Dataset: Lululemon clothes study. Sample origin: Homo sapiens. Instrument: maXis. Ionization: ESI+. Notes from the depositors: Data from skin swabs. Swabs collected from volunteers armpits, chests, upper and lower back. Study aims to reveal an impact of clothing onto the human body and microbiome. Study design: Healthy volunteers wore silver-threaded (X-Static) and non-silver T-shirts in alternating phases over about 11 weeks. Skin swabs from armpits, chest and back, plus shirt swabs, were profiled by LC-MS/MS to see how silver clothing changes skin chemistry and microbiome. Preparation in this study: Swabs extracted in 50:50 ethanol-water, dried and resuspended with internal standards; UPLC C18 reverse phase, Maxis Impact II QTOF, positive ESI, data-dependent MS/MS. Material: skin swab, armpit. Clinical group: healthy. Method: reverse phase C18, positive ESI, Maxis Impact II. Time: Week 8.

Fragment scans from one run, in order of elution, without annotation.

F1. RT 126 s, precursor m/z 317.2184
strong (>30%): 317.2177
medium (5-30%): 172.1109 231.1441 261.1346 299.2203 128.1063 130.0838 177.9885 216.0260 225.1024 263.2371 111.0820 315.1830 190.1382 205.0350 127.0872 145.0578 173.1293 109.0794 152.0772 171.1477 181.0463 189.1373 213.0798 302.1867 127.1097 213.1932 232.1544 233.0473 295.1144 164.0759 218.1621
weak (<5%): 155.0881 199.1410 215.1109 275.1692

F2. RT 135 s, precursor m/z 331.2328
strong (>30%): 331.2337 203.1486 167.0702 226.1448 302.6713 277.0916 329.2102
medium (5-30%): 113.0594 150.0358 137.0802 149.0619 243.1038 321.1483 259.0981 274.2579 112.0389 212.0692 313.0981 317.0997 85.0286 136.0725 172.1102 201.1298 329.0766 188.0723 228.1301 243.1659 245.1512 261.1891 205.0976 132.0971 137.0453 303.1184 314.8801 329.0368 229.1418

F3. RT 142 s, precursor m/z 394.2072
strong (>30%): 394.2118 239.1395 156.0768 218.0832 110.0686
medium (5-30%): 111.0797 157.0794 377.0891 248.1186 120.0808 338.1039 179.0419 184.1812 92.0160 233.1625 157.1331 267.1079 86.1025 93.0447 130.0541 181.0513 391.0765 177.9962 234.1183 281.1037 210.0784 376.1964 213.1724 114.0907 244.1355 247.1349 294.0782 298.0583 112.0810 241.0369 298.2112

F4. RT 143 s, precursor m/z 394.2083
strong (>30%): 156.0770 394.2109
medium (5-30%): 128.1062 157.0775 239.1386 130.0502 111.0801 110.0709 190.0788 211.1476 83.0532 156.0405 245.0791 314.0710 387.2068 220.1058 240.1391 115.1097 335.1405 375.1540 127.9392 213.1752 222.0878 110.0222 166.0636 212.1298 218.1381 216.1279 232.1205 266.1304 267.1104 221.0982 277.0879 202.0400 248.1139 156.1137

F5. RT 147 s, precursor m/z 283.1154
strong (>30%): 283.1158
medium (5-30%): 169.0871 189.0863 187.0124 231.1507 265.1439 259.0305 87.0438 208.0081 226.1130 144.0136 177.0277 198.1134 240.2275 267.0988 267.1965 281.1003
weak (<5%): 209.0722

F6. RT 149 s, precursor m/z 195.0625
strong (>30%): 195.0624
medium (5-30%): 174.0674 118.0989
weak (<5%): 147.1132 120.0775 176.9828 121.0295 178.0441 140.9662 84.0527 86.0970 148.9644

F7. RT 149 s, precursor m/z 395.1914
strong (>30%): 393.2077 395.1943 156.0772
medium (5-30%): 166.0851 218.0851 312.1403 157.0814 205.0063 275.1028 222.0886 244.9921 315.0921 350.1321 229.1216 233.1474 247.1445 337.2148 155.1127 202.0685 203.0663 283.1376 285.1215 282.1566 225.0125 110.0746 281.1373 138.0612 177.0302 193.0836 247.1101 267.1096 300.1991 323.2107 110.0997 147.0745 195.0303

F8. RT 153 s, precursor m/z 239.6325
strong (>30%): 162.0217 188.1204 76.0401 116.0201 231.1216 139.1101 231.1445
medium (5-30%): 123.0737 144.0161 179.0740 217.1336 199.0986 232.1390 130.1178 163.0228 85.0672 111.1133 130.0837 85.0286 158.0983 159.1317 162.0743 195.1006 214.1186 221.1103 227.1265 159.0764 230.1365 142.0750 144.0968 164.0197

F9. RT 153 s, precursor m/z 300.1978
strong (>30%): 193.1398 202.1093 300.1993 102.0919 254.1188
medium (5-30%): 228.0939 282.1064 119.0487 123.1196 190.0434 191.1128 197.0966 202.1365 124.1210 128.0836 216.1229 298.2183 145.0528 263.1043 241.1051 203.1058 234.0880 245.1168 124.0988 160.0671 217.1130 115.0415 129.0659 159.0665 102.1091 128.1106 240.0950

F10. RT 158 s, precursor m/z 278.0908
strong (>30%): 120.0818 247.0471 265.0619
medium (5-30%): 169.0592 192.0582 199.0339 189.0261 83.0878 105.0682 261.1213 228.9970 231.0539 110.0265 137.0615 185.0119 262.0586 152.0299 155.0606 211.0227 241.1404 186.0834 236.1705 242.1482 165.0900 192.1521 202.0628 267.0859 109.0614 260.0540 121.0868 221.0706 151.0448 198.1471 262.1006 266.0519 231.1144

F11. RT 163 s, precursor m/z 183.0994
strong (>30%): 183.0990
medium (5-30%): 177.9458 160.9708 119.0856 97.0401 150.0552 130.9619 95.0475 141.9278 165.0849 141.9563 167.1305 179.0233 159.9614 137.0965

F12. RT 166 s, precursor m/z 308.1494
strong (>30%): 308.1515 193.1334 124.1298 102.0910 302.1443 125.0978 286.0706 293.1570 306.1670 230.1407 202.1054 226.1821 147.0794 145.0504 286.0133 111.0588 130.0496 185.0201 219.0658 221.0599 248.1035 100.0230 181.0649 187.9681 294.1296 176.0250 302.1933 231.0661 151.0840 288.1255 271.1337 272.1447

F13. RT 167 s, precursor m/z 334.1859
strong (>30%): 334.1854
medium (5-30%): 113.0581 288.1355 139.1185 179.0578 112.0789 233.0956 252.0872 264.1615 162.0261 287.1391 316.2100 149.0626 111.0776 121.0604 145.0647 187.1034 169.0928 238.0287 314.1982 123.0803 255.1445 95.0474 207.0442 221.0716 279.1505
weak (<5%): 332.1541

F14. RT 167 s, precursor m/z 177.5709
strong (>30%): 111.0829 160.0288 164.8163 158.0607 122.0375
medium (5-30%): 142.0226 166.0637 138.9964 175.9879 168.0146 124.0077 173.0022 139.9819

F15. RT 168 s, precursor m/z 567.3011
strong (>30%): 311.1524 309.1428 257.1464 311.1814 279.1328 285.0940 313.1179
medium (5-30%): 185.0714 411.2216 294.1254 169.0650 197.1307 282.1464 464.1844 239.1396 279.1738 249.1458 281.0603 291.1383 419.0731 244.0684 313.2000 249.1144 267.1563 305.0629 151.0521 216.0402 223.0094 258.1548 283.1709 310.1534 425.2229 226.0550 281.1438 313.1582 548.3491

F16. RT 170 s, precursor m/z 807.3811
strong (>30%): 551.2398 552.2387
medium (5-30%): 269.1177 287.1262 507.2486 423.1549 553.2477 423.6721 465.2611 549.1750 446.2310 576.2084 304.0967 339.1667 314.1136 441.1533 447.2117 249.1019 270.1038 111.0671 185.0688 208.0599 233.0987 551.1538 563.7045 344.0363 148.0566 239.1084 337.1334 424.1724 441.2055 491.2484 546.2202 84.0453 147.0769 332.1107

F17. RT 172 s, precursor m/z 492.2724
strong (>30%): 492.2733 255.1589
medium (5-30%): 153.1276 172.1103 127.0894 85.0268 345.0568 212.1301 258.1501 322.2162 485.0098 174.9935 171.1345 330.1794 129.0727 264.1261 394.0401 130.0848 183.0318 233.0715 259.0564 245.0421 257.1687 151.0400 192.0777 433.2191 281.1474 256.0522 298.1565 326.1101 339.1435 390.0969 483.1607 423.2094 222.0471 258.0861

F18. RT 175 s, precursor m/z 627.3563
strong (>30%): 325.1725
medium (5-30%): 326.1738 433.0613 325.1172 209.0867 196.0809 369.2338 374.1945 254.1023 398.1460 444.1469 487.6533 201.1184 198.0882 327.1765 533.5877 462.2059 575.8308 163.0773 250.0205 301.1313 323.1647 394.2138 541.6916
weak (<5%): 367.1817 382.1490 461.1576 182.0926 365.1348 426.2010 560.7344 197.0861 229.1688 285.0642 340.1908 366.1559

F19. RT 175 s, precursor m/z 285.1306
strong (>30%): 285.1322
medium (5-30%): 207.1102 207.0529 224.1380 141.1672 135.1170 141.0962 277.1279 155.0705 169.0928 251.1365 197.0385 229.1025 131.0690 159.0788 265.9058 104.1089 142.1224 141.1270 283.1543

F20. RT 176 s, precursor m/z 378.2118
strong (>30%): 378.2122 195.1089 160.0322 376.6910
medium (5-30%): 246.1498 178.0547 251.1491 185.1609 266.1396 215.1572 195.0004 323.1855 150.0503 330.6787 89.0620 245.1323 119.0834 231.1508 359.1060 360.2278 96.9047 219.1306 363.1479 265.1627 267.1717 334.1425 87.0996 150.1064 259.0819 205.0404 285.0642 376.2428 110.0975 331.2185 347.1572 123.0781

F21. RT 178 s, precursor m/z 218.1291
strong (>30%): 86.9905 105.0579 213.1096 105.0023 195.1238 214.1197 174.0646 197.0133 144.0991 171.0614 191.0824 199.0957 157.0483
medium (5-30%): 162.1123 209.8187 136.9869

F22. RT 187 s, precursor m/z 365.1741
strong (>30%): 363.1951 347.1696 185.1544 99.0791 162.0208 212.0923 186.1541 179.0484 211.0918 133.0922 242.1637 180.0346
medium (5-30%): 314.1878 201.0930 281.0938 130.0496 349.1621 167.0687 287.1441 328.1559 335.6551 209.0090 280.1064 348.1548 100.0847 131.0189 151.1135 346.1705 185.1311 303.1703 177.0330 207.1360 354.1607 182.0765 263.0752 305.1743

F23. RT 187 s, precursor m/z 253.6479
strong (>30%): 162.0216 76.0415 144.0104 116.0144 244.1481 202.1315 134.1027 249.0548 207.0730 143.0808 237.1478
medium (5-30%): 195.1395 231.1448 165.0823 85.0323 101.0593 144.0352 87.0197 175.1120 219.0923 98.9464 122.0771 179.1033 186.1079 252.0942 137.0942 144.1022 165.0184 173.1332 163.0112 121.1043 162.1098 236.0879 252.1221

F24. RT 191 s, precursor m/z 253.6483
strong (>30%): 162.0221 116.0167 76.0404 245.1304 144.0099 202.1387 235.1403 186.1314 187.1186
medium (5-30%): 102.0950 245.1519 117.0150 203.1315 105.0723 243.9179 163.0214 171.1162 244.1494 169.1110 164.0159 167.1431 85.0268 149.1443 163.1155 144.0982 161.9932 186.0780 209.1472 237.1571

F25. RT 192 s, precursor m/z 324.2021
strong (>30%): 113.0601 307.1728 162.0251 164.0172 157.0884 293.1231 113.0870 125.0435 279.9600 167.0328 289.1780 236.1156 285.1318
medium (5-30%): 324.2007 130.0542 131.0714 115.0629 222.1124 257.2007 322.1663 87.0160 169.0594 214.1071 294.1879 308.2122 113.0444 179.0421 285.0981 178.0921 135.0385 306.1808 144.0067 189.1358 252.1381 133.1015 233.9662

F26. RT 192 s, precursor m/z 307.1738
strong (>30%): 113.0602 291.1351
medium (5-30%): 273.1263 269.1144 167.1075 159.1016 290.6903 297.1602 215.0785 117.0905 215.1223 239.0902 114.0653 161.1301 265.0689 288.1629 305.1415 243.1070 148.0738 289.1475 289.0865

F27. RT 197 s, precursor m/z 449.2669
strong (>30%): 449.2674 269.1767
medium (5-30%): 233.0794 167.1440 233.1415 186.1227 185.1528 116.0175 184.0758 232.1363 303.1599 168.1464 207.0816 270.1839 389.2554 85.0286 169.1084 139.0528 141.0939 353.0334 405.1985 192.0638 351.6914 369.2568 87.0420 130.0908 164.9825 234.0887 329.2426 337.1526 447.2708
weak (<5%): 95.0630 443.0522 123.0406 263.1204 375.2508

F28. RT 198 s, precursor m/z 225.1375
strong (>30%): 86.9914 105.0010 162.1136 165.1242 207.1330 191.1815 167.1304 217.1245 88.0425 107.0039 225.1356 123.0847 143.1116 147.0695 215.0899 85.0281 97.0988 110.9936 123.0228 149.1052
medium (5-30%): 209.1499 106.0010 149.1344 213.1140 216.1075 89.0619 139.1513 197.1279 166.1278 216.0167 216.8253

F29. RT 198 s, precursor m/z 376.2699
strong (>30%): 376.2664 374.2538
medium (5-30%): 171.1387 374.1914 268.1543 135.1165 204.1459 202.0825 137.0987 360.1822 137.0614 317.0249 358.1064 130.0858 203.1058 232.0568 359.1926 185.0822 330.1572 359.1058 85.0260 97.0694 179.0711 318.1108 99.0453 137.1151 139.0691 131.0666 144.0088 151.0986 153.1249 231.1173 270.1604 339.0932 359.0228 186.0099

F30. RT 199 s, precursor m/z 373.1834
strong (>30%): 373.1824
medium (5-30%): 85.0275 135.1170 171.1359 167.1420 239.1237 203.1001 197.0943 114.0375
weak (<5%): 195.1380 301.1208 94.0328 219.1776 270.1833 205.0745 261.0987 339.0199 356.2284 270.2357 149.1320 371.3183 95.0862 220.1712 135.1424 156.0764 242.1357 282.0794 371.1655 371.2031 300.1620 362.3890 179.0498 181.1156 269.2708 124.1075 162.1148

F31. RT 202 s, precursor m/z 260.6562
strong (>30%): 162.0222 116.0169
medium (5-30%): 76.0391 144.0116 209.1430 163.0253 244.1525 144.0990 157.1044 243.1627 187.1339 164.0201 181.1608 252.1442 85.0275
weak (<5%): 199.1717 227.1293 258.1711 117.0186 145.0138 162.1121 232.1207 130.0850 241.1452 131.0896 238.1487 238.1825 102.0536 107.0858 163.1485 76.0625 202.1761 100.1108 230.1479 160.1734 258.1447

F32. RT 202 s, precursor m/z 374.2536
strong (>30%): 374.2533
medium (5-30%): 135.1159 171.1361 153.1259 167.1407 195.1366 127.1130
weak (<5%): 199.1628 214.0923 97.0628 145.0505 154.1321 213.1464 183.0721 199.0930 122.0265 123.1356 157.0758 195.1006 288.0917 136.1191 123.0804 356.2776 85.0259 98.0668 153.0856 297.1715 359.1439 99.0851 357.1987 179.0659 181.1586 215.1222 330.0743 183.0964 225.1649

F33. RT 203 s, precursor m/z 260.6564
strong (>30%): 162.0217 116.0163 162.1123
medium (5-30%): 161.1300 116.0647 76.0375 141.0749 241.9158 95.0668 135.1077 252.1378 86.9918 159.1994 195.1005 201.9948 133.1014 157.1007 162.0717 181.1199 199.0981 237.1048 76.0184 161.9881 163.1510 244.1542 204.1289 259.1010 144.0142 141.0394 87.0401 205.9511 241.1451 162.9984 243.1597

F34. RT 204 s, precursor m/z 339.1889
strong (>30%): 339.1900 337.1049
medium (5-30%): 145.0599 326.0991 162.0185 151.0448 222.0736 145.0887 295.1755 303.1528 320.2172 155.0730 181.1157 183.1178 337.2172 175.0777 268.1544 137.1338 218.0470 335.2173 178.0786 182.9912 337.1708 239.1484 202.1081 311.1241 110.0724 300.9136 303.0315 211.0928 262.0522 294.1636 95.0863 221.0953 295.0831

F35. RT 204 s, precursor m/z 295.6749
strong (>30%): 99.0839 162.0223 295.6787 116.0161 95.0843 235.1280 254.1086 144.1008 144.0782 100.0866 211.1449 152.0327 277.0947 109.1054 151.0570 195.1394 269.2023 121.0824 127.1140 253.0462 277.1563 279.1548 286.2010 285.1382
medium (5-30%): 144.0133 279.9596 96.0831 131.0872 133.1129 199.1097 209.1183 213.1085 145.0565 207.1589 179.1432

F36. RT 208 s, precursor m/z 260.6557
strong (>30%): 162.0213 116.0171 242.0274 240.0887 76.0549 152.0770 101.0393 145.0432 99.0791 163.0163 243.0943 258.1723 158.0807 163.0341 253.0716 144.0057 190.0378 231.0721 162.9654 197.1196
medium (5-30%): 107.0885 230.1406 242.0057 85.0304 243.1782 164.0119 225.1290 243.2061 101.1174 144.1021 235.0762

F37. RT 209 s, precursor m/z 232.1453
strong (>30%): 105.0000 209.1459 123.1222 162.0970 210.0321 87.9958 150.8245 196.9797 95.0823 225.1288 144.1044 169.0720 177.1655 224.1338 227.1352 86.0304
medium (5-30%): 190.0679 215.0227 86.9639 145.0815 125.0990 136.0491 152.8416

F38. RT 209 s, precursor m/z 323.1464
strong (>30%): 323.1471
medium (5-30%): 265.1009 199.1675 241.1141 125.1301 241.0925 242.1264 321.1336 199.1293 207.1445 211.0985 208.1316 249.1457 305.2158 137.0544 177.1125 263.1493 218.0646 223.1521 321.1912 157.0632 163.0721 184.0703 230.1223 269.1401 259.0913 191.1099 289.1335 273.1835 305.1741
weak (<5%): 137.1290

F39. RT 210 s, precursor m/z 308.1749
strong (>30%): 200.1196 179.0477 162.0217 171.1258 109.0982 252.1345 300.2160 102.0560 184.1460 97.0145 163.0247
medium (5-30%): 266.0778 220.1634 302.1930 144.1020 222.1258 256.1407 301.1968 111.1069 198.1501 202.1023 298.1978 299.6763 306.1281 85.0322 155.9869 230.0800 162.0463 221.1841 184.0000 260.1438 305.2367

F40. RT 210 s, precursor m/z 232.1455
strong (>30%): 105.0015 216.1323 215.1239 85.0315 86.9893 227.1263 224.1319 162.1108
medium (5-30%): 109.0136 144.0997 195.9079 232.1487 209.0607 171.0979 209.1442 203.1115 213.1070 161.0920 163.0314 169.0954 171.1161 139.1161 181.1478 123.0803 151.0668 217.1011
